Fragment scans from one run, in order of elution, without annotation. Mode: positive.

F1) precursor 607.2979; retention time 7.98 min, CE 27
```text
164.9194 / 100
142.9376 / 15
539.3123 / 2
```

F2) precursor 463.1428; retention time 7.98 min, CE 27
```text
360.0262 / 100
359.0258 / 36
430.0865 / 22
342.0156 / 20
91.0569 / 13
167.0542 / 11
149.0438 / 11
341.0150 / 6
225.0413 / 4
343.9948 / 3
150.0432 / 3
223.0618 / 3
325.9844 / 3
168.0540 / 2
226.0416 / 2
92.0562 / 2
359.0514 / 2
92.0600 / 1
446.1178 / 1
406.8539 / 1
342.9949 / 1
```

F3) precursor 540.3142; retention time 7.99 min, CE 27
```text
142.9377 / 100
133.0851 / 17
89.0592 / 12
327.1990 / 6
340.3193 / 5
177.1108 / 4
479.2849 / 4
143.9369 / 3
407.7815 / 1
407.8174 / 1
175.0027 / 1
121.0997 / 1
216.1808 / 1
207.2244 / 1
87.0436 / 1
```

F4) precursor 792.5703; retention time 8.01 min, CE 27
```text
184.0721 / 100
792.5687 / 4
86.0960 / 3
124.9988 / 1
```

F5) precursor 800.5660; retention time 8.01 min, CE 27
```text
184.0720 / 100
185.0756 / 23
186.0764 / 8
782.5552 / 3
86.0959 / 3
124.9991 / 1
```

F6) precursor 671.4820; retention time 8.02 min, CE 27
```text
671.4811 / 100
337.2325 / 19
184.0720 / 13
393.2590 / 4
405.9743 / 1
405.8904 / 1
335.2561 / 1
405.9368 / 1
216.2248 / 1
104.8754 / 1
150.9129 / 1
152.9970 / 1
164.8038 / 1
90.9507 / 1
```

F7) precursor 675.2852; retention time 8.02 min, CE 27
```text
164.9194 / 100
232.9062 / 79
142.9377 / 21
551.3041 / 3
148.8497 / 3
148.8385 / 3
539.3133 / 3
148.8282 / 2
148.8604 / 2
476.2074 / 2
325.2572 / 2
245.0912 / 2
436.9375 / 2
184.0722 / 2
148.8706 / 2
317.9852 / 2
302.1373 / 1
```

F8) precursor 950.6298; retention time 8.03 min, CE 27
```text
259.1674 / 100
203.1055 / 4
527.2975 / 2
415.1734 / 2
323.1825 / 1
405.7516 / 1
267.1216 / 1
```

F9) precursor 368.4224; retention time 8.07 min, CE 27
```text
368.4225 / 100
```

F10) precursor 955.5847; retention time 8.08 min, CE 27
```text
955.5839 / 100
586.9860 / 4
251.7333 / 4
624.0050 / 4
140.0867 / 4
90.0752 / 4
568.7634 / 3
405.9934 / 3
201.2287 / 3
```

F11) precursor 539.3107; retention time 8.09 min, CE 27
```text
142.9376 / 100
```

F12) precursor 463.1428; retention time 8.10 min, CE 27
```text
360.0261 / 100
359.0256 / 33
430.0861 / 21
342.0156 / 21
91.0569 / 12
167.0541 / 11
149.0439 / 11
341.0154 / 7
343.9944 / 3
225.0413 / 3
325.9846 / 3
168.0538 / 3
92.0562 / 2
150.0427 / 2
226.0407 / 2
342.9934 / 2
224.0619 / 2
223.0621 / 2
446.1165 / 1
324.9840 / 1
```

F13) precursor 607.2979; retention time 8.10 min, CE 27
```text
164.9194 / 100
142.9376 / 15
539.3138 / 2
```

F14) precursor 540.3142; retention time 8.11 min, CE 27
```text
142.9377 / 100
133.0852 / 23
89.0593 / 17
327.1985 / 10
177.1111 / 8
148.8461 / 4
340.3190 / 4
479.2833 / 3
148.8551 / 2
148.8346 / 2
143.9368 / 2
148.8245 / 2
346.7920 / 2
320.8472 / 1
77.0186 / 1
385.9833 / 1
335.0842 / 1
```

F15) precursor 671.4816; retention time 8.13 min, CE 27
```text
671.4813 / 100
335.2169 / 15
391.2424 / 7
337.2325 / 6
184.0721 / 4
393.2592 / 2
337.2704 / 1
406.2435 / 1
333.2013 / 1
406.3285 / 1
301.0179 / 1
406.1175 / 1
```

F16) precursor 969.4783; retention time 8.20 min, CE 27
```text
337.2712 / 100
633.2123 / 88
278.9383 / 86
461.2012 / 53
296.9492 / 49
148.8431 / 36
615.2038 / 32
148.8537 / 25
148.8643 / 22
148.8316 / 17
198.9720 / 15
942.6141 / 15
479.2094 / 15
285.0361 / 14
443.0484 / 14
922.4336 / 14
396.0323 / 13
340.1751 / 13
253.8144 / 11
85.8675 / 11
169.9226 / 11
```

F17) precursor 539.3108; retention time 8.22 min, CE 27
```text
142.9376 / 100
539.3141 / 1
```

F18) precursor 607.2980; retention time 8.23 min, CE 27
```text
164.9194 / 100
142.9376 / 15
539.3124 / 3
109.0524 / 1
465.7614 / 1
344.6510 / 1
279.2314 / 1
```

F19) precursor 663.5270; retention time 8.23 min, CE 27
```text
495.2627 / 100
551.3253 / 64
147.0756 / 26
130.0491 / 23
607.3873 / 20
129.0651 / 20
439.1998 / 17
261.2191 / 12
148.8449 / 6
279.2301 / 6
243.2086 / 5
495.3042 / 4
101.0701 / 4
390.2621 / 4
184.0717 / 4
148.8335 / 3
149.1311 / 3
148.8228 / 3
630.0284 / 3
84.0437 / 3
148.8561 / 3
353.8497 / 3
```

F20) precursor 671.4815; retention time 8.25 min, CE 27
```text
671.4811 / 100
335.2169 / 15
391.2429 / 8
184.0718 / 2
337.2326 / 2
337.2711 / 1
319.2219 / 1
229.1293 / 1
375.2462 / 1
81.0693 / 1
243.1351 / 1
536.1452 / 1
343.1794 / 1
```

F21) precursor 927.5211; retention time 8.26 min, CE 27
```text
337.2711 / 100
338.2745 / 95
339.2780 / 51
723.4866 / 21
406.3972 / 12
406.3683 / 9
208.1322 / 9
291.7233 / 9
95.0847 / 9
273.1043 / 8
398.4575 / 8
332.0895 / 8
427.1243 / 8
378.8152 / 8
468.1035 / 8
406.3325 / 8
783.7019 / 7
167.8304 / 7
```

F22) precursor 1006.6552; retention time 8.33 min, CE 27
```text
635.2455 / 100
487.1931 / 83
415.1721 / 69
377.1933 / 62
321.1311 / 58
653.2548 / 46
471.2350 / 45
543.2559 / 45
469.1832 / 44
691.3082 / 43
581.3063 / 37
563.2239 / 36
599.3181 / 34
525.2455 / 32
527.2978 / 30
747.3683 / 18
731.4101 / 17
219.1730 / 16
675.3474 / 13
998.7789 / 13
843.5337 / 12
532.5787 / 12
```

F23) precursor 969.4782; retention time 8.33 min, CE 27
```text
337.2709 / 100
633.2143 / 87
278.9384 / 76
615.2040 / 44
296.9493 / 32
461.2008 / 27
148.8385 / 23
148.8500 / 23
198.9729 / 18
212.9799 / 14
925.1326 / 12
148.8597 / 12
538.4542 / 11
503.8926 / 11
155.8056 / 11
513.2513 / 11
148.8277 / 11
634.7853 / 11
148.8172 / 11
479.2180 / 10
641.4337 / 10
961.5727 / 10
```

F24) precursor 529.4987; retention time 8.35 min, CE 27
```text
529.4983 / 100
284.2647 / 8
272.2564 / 7
273.2597 / 6
301.2906 / 5
283.2610 / 5
255.2296 / 5
300.2874 / 4
256.2331 / 4
467.4611 / 2
200.1994 / 1
201.2020 / 1
257.2649 / 1
319.1923 / 1
103.8714 / 1
469.5566 / 1
343.8120 / 1
435.9433 / 1
288.1534 / 1
215.2383 / 1
```

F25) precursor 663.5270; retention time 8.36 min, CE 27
```text
495.2625 / 100
551.3248 / 59
607.3874 / 21
130.0491 / 18
147.0754 / 16
439.2009 / 16
129.0652 / 12
261.2192 / 9
243.2090 / 5
383.1379 / 3
184.0718 / 3
84.0435 / 3
596.1646 / 2
534.9219 / 2
405.3554 / 2
463.3029 / 2
474.0565 / 2
636.7907 / 2
297.3324 / 2
283.1313 / 2
202.0076 / 2
```

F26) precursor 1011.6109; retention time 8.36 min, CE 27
```text
1011.6106 / 100
749.5031 / 13
326.3341 / 7
415.0119 / 7
405.4142 / 7
400.4078 / 7
568.0992 / 7
709.7139 / 6
516.3492 / 6
320.3855 / 6
183.9789 / 6
290.7083 / 6
```

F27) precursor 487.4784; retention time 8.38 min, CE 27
```text
487.4786 / 100
257.2651 / 15
258.2683 / 13
257.2366 / 13
256.2336 / 11
256.2615 / 7
258.2391 / 6
259.2712 / 6
255.2301 / 4
```

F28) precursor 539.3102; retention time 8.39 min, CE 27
```text
142.9377 / 100
516.0338 / 2
354.6729 / 2
156.8092 / 2
390.1977 / 2
126.0041 / 2
475.6631 / 2
327.8905 / 2
```

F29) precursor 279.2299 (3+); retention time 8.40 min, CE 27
```text
149.0224 / 100
95.0851 / 27
279.2298 / 24
81.0695 / 20
109.1005 / 11
80.9475 / 11
123.1159 / 9
121.1004 / 7
173.1313 / 7
135.1159 / 6
261.2197 / 6
107.0849 / 6
173.4999 / 6
147.1159 / 5
137.1315 / 5
149.1314 / 4
243.2094 / 4
151.1469 / 4
131.0847 / 4
93.0693 / 4
149.0951 / 3
161.1312 / 3
```

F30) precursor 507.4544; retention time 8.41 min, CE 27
```text
507.4544 / 100
257.2651 / 42
256.2617 / 35
207.0996 / 4
228.2311 / 3
195.0973 / 3
208.1036 / 2
98.8592 / 2
405.7106 / 2
405.6551 / 2
363.1305 / 2
170.1640 / 2
495.0999 / 2
244.8279 / 2
379.4248 / 2
146.8139 / 1
```

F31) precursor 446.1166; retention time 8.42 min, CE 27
```text
360.0261 / 100
359.0262 / 35
91.0569 / 27
149.0440 / 18
167.0542 / 17
342.0165 / 13
168.0540 / 9
325.9849 / 8
343.9958 / 8
150.0431 / 7
341.0146 / 6
133.0849 / 5
92.0564 / 4
225.0410 / 4
89.0591 / 3
226.0416 / 3
129.9312 / 3
342.9951 / 3
246.2840 / 3
270.9643 / 3
```

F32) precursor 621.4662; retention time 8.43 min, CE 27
```text
621.4656 / 100
337.2326 / 11
393.2584 / 9
148.8414 / 4
89.0593 / 3
133.0850 / 3
130.0486 / 2
148.8319 / 2
148.8515 / 2
285.2404 / 2
205.1249 / 1
148.8627 / 1
129.0650 / 1
269.1106 / 1
109.0084 / 1
578.7044 / 1
206.9756 / 1
230.8257 / 1
155.9209 / 1
544.0707 / 1
```

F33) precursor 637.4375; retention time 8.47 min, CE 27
```text
357.1988 / 100
637.4373 / 86
257.1107 / 24
325.2092 / 19
217.0797 / 18
339.1883 / 6
355.1833 / 5
335.2177 / 3
130.0492 / 2
129.0651 / 1
619.4257 / 1
375.2089 / 1
243.0950 / 1
```

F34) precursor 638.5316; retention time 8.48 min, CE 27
```text
357.1987 / 100
358.2021 / 97
257.1107 / 32
217.0796 / 31
325.2093 / 20
326.2124 / 18
258.1140 / 17
277.2143 / 15
218.0827 / 11
295.2248 / 11
356.1864 / 7
340.1913 / 6
95.0848 / 5
339.1883 / 4
81.0694 / 4
358.2275 / 4
355.1839 / 4
620.4296 / 3
336.2196 / 3
335.2170 / 3
109.1003 / 3
279.2293 / 3
```

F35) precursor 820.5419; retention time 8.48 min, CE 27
```text
184.0721 / 100
637.4756 / 30
761.4672 / 7
86.0960 / 4
146.9808 / 2
185.0757 / 2
752.5159 / 1
124.9991 / 1
```

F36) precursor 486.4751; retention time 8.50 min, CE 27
```text
486.4760 / 100
257.2651 / 9
229.2343 / 9
256.2337 / 8
284.2647 / 7
228.2308 / 6
285.2677 / 6
256.2617 / 6
258.2685 / 5
257.2367 / 5
230.2373 / 4
255.2303 / 4
283.2614 / 3
```

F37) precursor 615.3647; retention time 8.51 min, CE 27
```text
335.2171 / 100
133.1005 / 39
195.0979 / 18
235.1290 / 12
147.0796 / 7
333.2016 / 7
597.4454 / 6
317.2070 / 4
303.2278 / 4
91.0538 / 2
```

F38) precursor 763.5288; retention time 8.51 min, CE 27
```text
763.5283 / 100
84.8353 / 4
337.2336 / 1
84.8386 / 1
184.0722 / 1
```

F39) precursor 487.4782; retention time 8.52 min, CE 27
```text
487.4787 / 100
229.2342 / 8
257.2651 / 7
285.2677 / 7
257.2366 / 6
258.2682 / 6
230.2374 / 5
284.2645 / 4
256.2335 / 4
228.2307 / 4
286.2706 / 4
256.2614 / 3
258.2393 / 3
259.2712 / 3
231.2401 / 2
255.2305 / 2
283.2613 / 1
```

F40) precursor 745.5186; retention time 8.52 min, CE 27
```text
745.5176 / 100
465.2793 / 23
184.0722 / 14
203.0514 / 9
148.8434 / 3
201.0356 / 2
148.8519 / 2
148.8257 / 2
467.2935 / 1
148.8349 / 1
148.8619 / 1
148.8869 / 1
148.8701 / 1
129.9999 / 1
88.9855 / 1
633.2891 / 1
584.4749 / 1
116.8497 / 1
493.7177 / 1
138.0722 / 1
142.9520 / 1
92.9593 / 1
```

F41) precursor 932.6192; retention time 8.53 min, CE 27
```text
259.1674 / 100
203.1054 / 4
897.5803 / 2
```

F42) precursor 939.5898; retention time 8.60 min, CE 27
```text
939.5897 / 100
661.4035 / 1
```

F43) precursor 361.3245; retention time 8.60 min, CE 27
```text
361.3245 / 100
356.7362 / 6
322.1663 / 6
206.2189 / 6
```

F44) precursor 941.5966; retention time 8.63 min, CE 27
```text
941.5955 / 100
335.2552 / 1
337.2707 / 1
336.2586 / 1
662.4053 / 1
338.2749 / 1
663.4069 / 1
```

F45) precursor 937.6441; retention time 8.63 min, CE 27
```text
529.3032 / 100
417.1782 / 98
416.1755 / 95
473.2406 / 85
472.2379 / 80
528.3003 / 72
415.1722 / 64
530.3060 / 55
565.2297 / 48
734.4202 / 45
583.2404 / 38
566.2321 / 34
418.1808 / 34
621.2924 / 33
474.2433 / 33
677.3546 / 33
471.2342 / 31
564.2272 / 31
678.3573 / 31
622.2947 / 27
527.2971 / 24
733.4177 / 24
```

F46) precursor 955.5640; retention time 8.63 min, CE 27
```text
955.5629 / 100
751.5161 / 13
407.1651 / 2
270.8686 / 1
373.4514 / 1
497.1533 / 1
193.8828 / 1
305.7201 / 1
113.0527 / 1
191.8784 / 1
240.0476 / 1
523.0634 / 1
142.0642 / 1
128.0364 / 1
510.4288 / 1
```

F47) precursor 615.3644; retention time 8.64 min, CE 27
```text
335.2169 / 100
133.1004 / 72
235.1288 / 24
333.2011 / 20
147.0795 / 13
321.2376 / 10
317.2062 / 7
195.0977 / 6
597.4429 / 6
303.2274 / 5
91.0537 / 4
153.0898 / 3
89.0591 / 2
245.1490 / 2
149.0950 / 1
```

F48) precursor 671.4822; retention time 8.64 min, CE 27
```text
671.4811 / 100
335.2169 / 14
184.0720 / 12
391.2436 / 4
319.2224 / 4
375.2476 / 3
338.2741 / 2
618.5043 / 2
337.2715 / 1
357.1986 / 1
339.2781 / 1
355.2712 / 1
340.2797 / 1
636.5201 / 1
527.0257 / 1
243.1737 / 1
200.9821 / 1
406.9349 / 1
262.2215 / 1
279.2302 / 1
531.3626 / 1
```

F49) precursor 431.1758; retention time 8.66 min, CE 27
```text
431.1765 / 100
431.2458 / 1
431.1068 / 1
431.1216 / 1
```

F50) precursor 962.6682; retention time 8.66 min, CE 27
```text
527.2980 / 100
406.7987 / 88
234.9150 / 76
830.7526 / 74
601.2133 / 73
677.2403 / 73
90.0052 / 72
155.1703 / 66
```

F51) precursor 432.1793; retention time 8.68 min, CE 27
```text
432.1793 / 100
432.2488 / 1
432.1100 / 1
432.1239 / 1
432.2350 / 1
```

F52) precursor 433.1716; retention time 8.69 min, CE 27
```text
433.1768 / 100
433.1060 / 1
433.2472 / 1
```

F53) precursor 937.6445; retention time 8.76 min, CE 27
```text
529.3029 / 100
417.1783 / 93
416.1760 / 92
473.2406 / 79
528.2999 / 72
472.2379 / 71
415.1721 / 57
565.2311 / 49
530.3057 / 47
734.4178 / 45
474.2433 / 42
583.2409 / 42
621.2938 / 36
678.3574 / 35
677.3556 / 34
564.2289 / 32
622.2958 / 30
566.2325 / 27
733.4184 / 27
471.2344 / 26
418.1814 / 25
620.2906 / 21
```

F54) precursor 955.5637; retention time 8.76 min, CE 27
```text
955.5638 / 100
751.5140 / 20
407.2562 / 4
674.6179 / 3
151.1956 / 3
407.2220 / 3
123.9636 / 3
116.1097 / 3
381.7127 / 3
222.7924 / 3
396.3982 / 3
255.8628 / 2
```

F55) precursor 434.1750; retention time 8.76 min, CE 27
```text
434.1760 / 100
109.1006 / 1
```

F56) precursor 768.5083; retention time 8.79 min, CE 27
```text
431.1757 / 100
89.0591 / 1
713.3865 / 1
```

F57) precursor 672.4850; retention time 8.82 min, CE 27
```text
672.4847 / 100
335.2171 / 8
336.2203 / 8
133.0851 / 7
89.0593 / 6
392.2466 / 5
391.2432 / 4
184.0722 / 4
177.1108 / 2
228.2307 / 2
338.2756 / 1
131.0694 / 1
459.2751 / 1
405.6875 / 1
337.2704 / 1
405.7220 / 1
251.2250 / 1
411.1126 / 1
651.3275 / 1
557.0353 / 1
327.7883 / 1
357.1176 / 1
```

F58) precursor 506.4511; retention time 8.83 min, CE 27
```text
506.4511 / 100
200.1996 / 37
256.2616 / 24
228.2307 / 20
148.8449 / 5
148.8348 / 3
488.4406 / 2
148.8255 / 2
485.5623 / 2
199.2044 / 2
148.8154 / 2
148.8750 / 2
315.7596 / 1
299.1296 / 1
469.8354 / 1
147.9115 / 1
148.8540 / 1
148.8645 / 1
```

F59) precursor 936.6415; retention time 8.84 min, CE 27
```text
416.1759 / 100
528.3003 / 90
415.1723 / 81
529.3030 / 70
472.2377 / 68
527.2966 / 46
564.2278 / 45
417.1787 / 45
471.2341 / 40
473.2402 / 39
733.4170 / 38
621.2931 / 36
565.2292 / 31
676.3534 / 27
677.3535 / 27
620.2896 / 25
582.2382 / 23
583.2404 / 23
732.4156 / 20
563.2254 / 17
585.3666 / 15
584.3629 / 14
```

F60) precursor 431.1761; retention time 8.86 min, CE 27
```text
431.1763 / 100
431.2464 / 1
431.1071 / 1
431.1218 / 1
```

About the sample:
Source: Helicoverpa armigera
Instrument: Thermo Fusion Tribrid Orbitrap
Treatment: artificial diet (control)
Medium: artificial diet
Material: whole larvae
Time: mid response (12-24 h)
Method: positive mode
Sample: sample source: Mid
Title: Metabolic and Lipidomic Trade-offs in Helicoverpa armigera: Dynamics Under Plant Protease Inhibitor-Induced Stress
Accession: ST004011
